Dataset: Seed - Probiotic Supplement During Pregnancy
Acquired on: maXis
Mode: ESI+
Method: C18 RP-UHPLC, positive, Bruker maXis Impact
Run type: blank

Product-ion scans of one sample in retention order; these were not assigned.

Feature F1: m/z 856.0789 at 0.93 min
- Dominant, >25%: 644.0126, 235.0570
- Intermediate, 5-25%: 645.0151, 236.0623

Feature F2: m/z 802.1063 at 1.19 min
- Dominant, >25%: 183.0984, 181.0822
- Intermediate, 5-25%: 644.0059, 184.1003, 182.0858

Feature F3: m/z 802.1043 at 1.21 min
- Dominant, >25%: 183.0977, 181.0824
- Intermediate, 5-25%: 182.0862
- Minor, <5%: 644.0098, 179.0708

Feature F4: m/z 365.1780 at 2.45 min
- Dominant, >25%: 365.1774, 347.1673
- Intermediate, 5-25%: 348.1730
- Minor, <5%: 201.0401

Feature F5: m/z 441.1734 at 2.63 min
- Dominant, >25%: 441.1744
- Intermediate, 5-25%: 204.0752, 185.0383
- Minor, <5%: 259.0837, 251.1231, 205.0855, 202.0468, 126.0265, 113.0239

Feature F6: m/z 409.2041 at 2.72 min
- Dominant, >25%: 409.2029, 391.1935
- Intermediate, 5-25%: 392.1962
- Minor, <5%: 393.2036, 241.1407

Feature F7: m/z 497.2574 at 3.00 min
- Dominant, >25%: 497.2574, 479.2467
- Intermediate, 5-25%: 480.2493, 453.1976, 283.1491, 281.1334
- Minor, <5%: 495.2451, 481.2547, 267.1549, 137.0586

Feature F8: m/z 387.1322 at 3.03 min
- Dominant, >25%: 249.0627, 231.0535, 213.0429, 195.0300
- Intermediate, 5-25%: 387.1313, 385.2162, 232.0561, 214.0468, 196.0342, 153.0218

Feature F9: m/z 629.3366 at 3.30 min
- Dominant, >25%: 629.3355
- Intermediate, 5-25%: 612.3234, 611.3243
- Minor, <5%: 627.3174, 575.2116, 370.2269, 369.2190, 367.2043, 367.1670, 181.0502

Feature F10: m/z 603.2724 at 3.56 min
- Dominant, >25%: 415.1658, 263.0811, 245.0698, 227.0600
- Intermediate, 5-25%: 416.1688, 395.2018, 264.0834, 246.0727, 233.0757
- Minor, <5%: 433.1775

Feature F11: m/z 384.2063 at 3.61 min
- Dominant, >25%: 384.2066
- Minor, <5%: 382.1941, 381.6957, 381.1978, 365.2014, 233.0714, 161.0658, 133.0882, 129.0532, 111.0441

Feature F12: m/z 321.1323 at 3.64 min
- Dominant, >25%: 321.1327
- Intermediate, 5-25%: 231.0898
- Minor, <5%: 319.1512, 263.1262, 213.0791

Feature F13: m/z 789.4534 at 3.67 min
- Dominant, >25%: 789.4533

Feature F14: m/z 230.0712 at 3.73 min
- Dominant, >25%: 215.0245, 197.0131, 179.0025, 160.9917, 149.0603, 105.0337
- Intermediate, 5-25%: 165.9950, 147.9840, 145.0185, 77.0386

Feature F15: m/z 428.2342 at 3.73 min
- Dominant, >25%: 428.2329
- Intermediate, 5-25%: 233.0801, 230.0736, 217.1046, 217.0844, 149.0605, 105.0324
- Minor, <5%: 425.2228, 232.0755, 152.0670

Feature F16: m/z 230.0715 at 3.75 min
- Dominant, >25%: 215.0244, 197.0134, 179.0029, 160.9922, 149.0605, 105.0339
- Intermediate, 5-25%: 165.9942, 147.9840, 145.0187, 77.0388

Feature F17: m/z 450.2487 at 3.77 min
- Dominant, >25%: 450.2479
- Intermediate, 5-25%: 447.2385
- Minor, <5%: 447.7426, 277.0995, 251.0851, 233.0748, 218.0979, 177.1141, 144.0787, 133.0872

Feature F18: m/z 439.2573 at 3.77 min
- Dominant, >25%: 233.0804
- Intermediate, 5-25%: 133.0861
- Minor, <5%: 234.0838, 177.1130, 89.0598

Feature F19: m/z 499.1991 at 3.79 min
- Dominant, >25%: 499.1989, 289.1431, 151.0409
- Intermediate, 5-25%: 493.7692, 493.2713, 291.1588, 233.0810, 185.0832, 152.0420, 125.0591

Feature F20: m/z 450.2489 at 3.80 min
- Dominant, >25%: 450.2494
- Intermediate, 5-25%: 447.2419, 233.0807
- Minor, <5%: 433.2323, 251.0634, 249.1487, 239.1279, 229.0825, 211.0755, 140.0692

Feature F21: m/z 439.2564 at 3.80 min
- Dominant, >25%: 233.0799
- Intermediate, 5-25%: 437.2566, 231.1032
- Minor, <5%: 301.1017, 283.0928, 234.0890, 229.0752

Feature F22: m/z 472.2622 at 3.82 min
- Dominant, >25%: 472.2614
- Minor, <5%: 469.7534, 469.2520, 447.2345, 277.1045, 267.1280, 265.1416, 263.1262, 233.0797, 133.0856

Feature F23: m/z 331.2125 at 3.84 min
- Dominant, >25%: 331.2128, 329.1966
- Intermediate, 5-25%: 265.1432, 247.0881, 229.0770

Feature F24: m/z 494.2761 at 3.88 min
- Dominant, >25%: 494.2759
- Minor, <5%: 492.2719, 491.7632, 491.2655, 355.0541, 267.1603, 233.0770, 177.1132, 133.0876, 89.0599

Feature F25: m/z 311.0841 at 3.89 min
- Dominant, >25%: 156.0780, 156.0125, 108.0450
- Intermediate, 5-25%: 311.0837, 245.1057, 218.0248, 173.0596, 157.0805, 154.0621, 92.0502

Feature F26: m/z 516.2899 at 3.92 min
- Dominant, >25%: 516.2902
- Minor, <5%: 513.7816, 513.2816, 305.1417, 277.1086, 211.1714, 177.1149, 175.1501, 133.0855, 89.0596

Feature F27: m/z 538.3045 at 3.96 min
- Dominant, >25%: 538.3046
- Minor, <5%: 536.2982, 535.7957, 535.2942, 477.2566, 177.1163, 166.0925, 133.0874, 89.0606

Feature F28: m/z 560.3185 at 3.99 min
- Dominant, >25%: 560.3182
- Minor, <5%: 557.8084, 557.3101, 133.0873, 89.0612

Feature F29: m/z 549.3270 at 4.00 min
- Dominant, >25%: 177.1142, 144.0788, 133.0870, 89.0613
- Intermediate, 5-25%: 337.1125, 237.1122, 233.0813, 221.1393, 166.0901, 122.0666

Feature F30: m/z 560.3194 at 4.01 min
- Dominant, >25%: 560.3190
- Minor, <5%: 557.8112, 557.3090, 351.2166, 351.1801, 349.2071, 349.1664, 233.0792, 177.1133, 133.0880
